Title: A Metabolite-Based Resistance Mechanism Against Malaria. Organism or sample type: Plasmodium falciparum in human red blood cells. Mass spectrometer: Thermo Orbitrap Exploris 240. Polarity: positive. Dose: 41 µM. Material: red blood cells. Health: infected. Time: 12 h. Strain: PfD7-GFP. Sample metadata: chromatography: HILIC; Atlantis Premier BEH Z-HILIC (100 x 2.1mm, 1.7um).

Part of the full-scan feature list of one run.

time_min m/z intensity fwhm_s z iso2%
0.90 342.212 1.8e5 6 - -
0.90 281.195 1.6e5 4 - -
0.90 412.341 1.5e5 5 - -
0.90 312.201 1.4e5 5 - -
0.90 423.274 1.2e5 5 - -
0.90 422.326 9.8e4 4 - -
0.90 342.248 9.1e4 4 - -
0.90 407.181 7.9e4 8 - -
0.90 265.164 7.8e4 5 - -
0.90 467.300 7.7e4 4 - -
0.92 633.254 5.8e5 6 1 -
0.92 253.164 4.8e5 3 - -
0.92 254.159 3.6e5 5 - -
0.92 372.310 3.3e5 4 - -
0.92 274.128 2.6e5 6 - -
0.92 193.143 2.4e5 5 - -
0.92 326.217 2.1e5 3 - -
0.92 228.268 2.1e5 6 - -
0.92 154.086 1.9e5 4 - -
0.92 237.133 1.5e5 5 - -
0.92 298.222 1.5e5 3 - -
0.92 696.436 1.5e5 5 - -
0.92 395.181 1.4e5 6 - -
0.92 512.202 1.4e5 5 - -
0.92 184.133 1.3e5 6 - -
0.92 215.125 1.1e5 6 - -
0.92 183.149 9.2e4 5 - -
0.92 202.143 8.2e4 11 - -
0.92 445.288 8.0e4 4 - -
0.92 300.289 6.6e4 4 - -
0.92 405.165 6.6e4 8 - -
0.93 363.155 5.5e5 5 - -
0.93 608.384 5.1e5 4 - -
0.93 209.138 4.6e5 4 - -
0.93 391.149 3.6e5 4 - -
0.93 351.154 3.0e5 5 - -
0.93 652.410 2.9e5 5 - -
0.93 229.191 2.7e5 5 - -
0.93 223.154 2.5e5 4 - -
0.93 258.097 2.5e5 5 - -
0.93 282.191 2.3e5 5 - -
0.93 230.247 2.0e5 6 - -
0.93 349.139 2.0e5 8 - -
0.93 267.180 1.9e5 3 - -
0.93 214.107 1.9e5 5 - -
0.93 381.165 1.6e5 5 - -
0.93 230.102 1.1e5 6 - -
0.93 377.134 1.1e5 5 - -
0.93 562.342 1.0e5 4 - -
0.93 379.149 9.2e4 8 - -
0.93 175.096 9.0e4 5 - -
0.93 518.316 8.8e4 4 - -
0.93 232.118 8.4e4 6 - -
0.93 606.369 6.7e4 4 - -
0.95 328.232 6.0e5 4 1 -
0.95 247.123 5.5e5 3 - -
0.95 316.211 5.4e5 4 - -
0.95 522.355 5.3e5 3 - -
0.95 198.160 4.7e5 6 - -
0.95 144.174 4.6e5 3 - -
0.95 246.170 4.4e5 3 - -
0.95 245.186 4.2e5 4 - -
0.95 190.979 4.1e5 4 - -
0.95 327.201 4.0e5 3 - -
0.95 326.198 3.9e5 3 - -
0.95 171.149 3.6e5 76 - -
0.95 89.059 3.4e5 6 - -
0.95 139.123 3.3e5 4 - -
0.95 133.086 3.1e5 4 - -
0.95 170.117 3.1e5 6 - -
0.95 125.107 2.9e5 4 - -
0.95 177.112 2.8e5 3 - -
0.95 182.985 2.8e5 5 - -
0.95 228.232 2.8e5 4 - -
0.95 182.190 2.3e5 5 - -
0.95 202.180 2.3e5 9 - -
0.95 192.976 2.1e5 4 - -
0.95 263.117 2.1e5 3 - -
0.95 317.149 1.9e5 3 - -
0.95 215.175 1.8e5 4 - -
0.95 222.149 1.7e5 4 - -
0.95 149.953 1.2e5 4 - -
0.95 232.081 1.1e5 3 - -
0.95 201.159 1.1e5 4 - -
0.95 272.185 9.5e4 4 - -
0.95 372.259 9.1e4 4 - -
0.96 194.117 5.9e5 8 - -
0.96 186.981 3.9e5 7 - -
0.96 185.983 3.1e5 7 - -
0.96 181.988 2.8e5 4 - -
0.96 184.144 2.1e5 4 - -
0.96 794.645 1.3e5 6 - -
0.96 794.845 8.1e4 6 - -
0.96 208.133 7.2e4 9 - -
0.98 100.112 2.4e5 11 - -
0.98 139.988 7.2e4 8 - -
0.99 891.057 1.4e5 5 - -
0.99 757.451 1.3e5 7 - -
0.99 98.071 6.8e4 7 - -
1.01 797.000 5.7e5 5 - -
